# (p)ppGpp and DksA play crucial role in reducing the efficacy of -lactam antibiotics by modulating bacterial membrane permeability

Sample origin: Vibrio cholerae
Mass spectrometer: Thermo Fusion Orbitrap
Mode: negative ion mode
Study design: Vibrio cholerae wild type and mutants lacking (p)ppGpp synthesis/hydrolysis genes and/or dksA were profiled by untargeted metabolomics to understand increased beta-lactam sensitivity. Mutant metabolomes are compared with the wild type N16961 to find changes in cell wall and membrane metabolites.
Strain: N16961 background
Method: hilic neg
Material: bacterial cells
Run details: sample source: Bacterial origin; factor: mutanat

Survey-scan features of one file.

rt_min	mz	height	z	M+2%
11.69	622.749	5.0e3	-	-
11.72	134.047	3.8e4	-	-
11.72	157.051	5.7e3	-	-
11.81	123.902	1.1e4	-	-
11.81	248.869	4.8e3	-	-
11.89	98.967	5.3e4	-	-
11.89	231.006	6.2e3	-	-
11.92	83.025	3.6e4	-	-
11.92	326.111	5.1e3	-	-
11.95	168.103	4.7e3	-	-
11.98	646.794	9.3e3	-	-
11.98	299.007	4.7e3	-	-
12.01	452.818	4.7e3	-	-
12.04	158.970	3.0e4	-	-
12.10	123.020	5.1e3	-	-
12.13	382.887	5.0e3	-	-
12.28	98.967	5.3e4	-	-
12.28	476.863	4.9e3	-	-
12.31	380.889	4.7e3	-	-
12.34	180.840	6.9e3	-	-
12.40	127.001	4.5e4	-	-
12.43	118.969	2.4e4	-	-
12.46	157.994	5.5e4	-	-
12.46	185.082	6.9e3	-	-
12.48	125.899	5.4e3	-	-
12.48	184.994	5.3e3	-	-
12.54	129.056	3.7e4	-	-
12.54	530.850	5.2e3	-	-
12.54	299.007	4.7e3	-	-
12.57	116.035	1.6e4	-	-
12.60	280.888	6.4e3	-	-
12.60	336.778	4.9e3	-	-
12.60	372.831	4.8e3	-	-
12.63	106.041	1.6e4	-	-
12.66	98.967	5.0e4	-	-
12.66	121.041	5.2e3	-	-
12.69	128.035	1.5e4	-	-
12.72	624.746	4.8e3	-	-
12.72	135.895	4.7e3	-	-
12.75	202.029	6.0e3	-	-
12.78	129.056	3.2e4	-	-
12.78	622.750	5.8e3	-	-
12.81	107.025	6.8e3	-	-
12.81	662.767	4.8e3	-	-
12.84	136.051	6.3e3	-	-
12.84	410.826	5.4e3	-	-
12.84	550.796	5.0e3	-	-
12.87	370.891	8.7e3	-	-
12.90	108.902	5.2e4	-	-
12.90	506.748	5.6e3	-	-
12.90	482.761	5.1e3	-	-
12.93	101.024	4.9e4	-	-
12.93	115.040	3.8e4	-	-
12.93	125.900	4.8e3	-	-
12.96	290.936	4.9e3	-	-
12.96	119.947	4.8e3	-	-
12.99	127.001	4.3e4	-	-
12.99	272.970	4.9e3	-	-
13.02	225.186	5.2e3	-	-
13.02	221.067	5.0e3	-	-
13.02	117.955	4.8e3	-	-
13.02	270.216	4.8e3	-	-
13.05	468.811	9.7e3	-	-
13.05	128.959	7.9e3	-	-
13.05	180.840	7.4e3	-	-
13.05	648.791	5.6e3	-	-
13.05	177.092	4.9e3	-	-
13.05	152.046	4.8e3	-	-
13.08	466.870	1.0e4	-	-
13.08	143.978	6.6e3	-	-
13.08	530.793	5.1e3	-	-
13.16	322.744	5.2e3	-	-
13.16	336.971	5.0e3	-	-
13.19	148.061	7.1e3	-	-
13.19	191.108	7.0e3	-	-
13.19	114.056	5.4e3	-	-
13.22	312.849	5.4e3	-	-
13.25	98.967	5.4e4	-	-
13.28	484.842	6.0e3	-	-
13.28	85.029	5.5e3	-	-
13.28	460.797	4.9e3	-	-
13.32	254.891	7.1e3	-	-
13.32	82.030	5.4e3	-	-
13.32	372.813	5.3e3	-	-
13.35	372.831	5.5e3	-	-
13.35	150.948	5.1e3	-	-
13.35	622.749	5.0e3	-	-
13.35	306.854	4.9e3	-	-
13.38	296.901	1.2e4	-	-
13.38	524.772	7.8e3	-	-
13.38	272.838	4.7e3	-	-
13.41	101.024	4.6e4	-	-
13.43	662.768	4.7e3	-	-
13.46	108.902	5.5e4	-	-
13.46	392.880	2.6e4	-	-
13.46	130.051	7.3e3	-	-
13.49	378.865	4.7e3	-	-
13.52	127.001	4.3e4	-	-
13.61	112.023	6.4e3	-	-
13.67	183.103	6.4e3	-	-
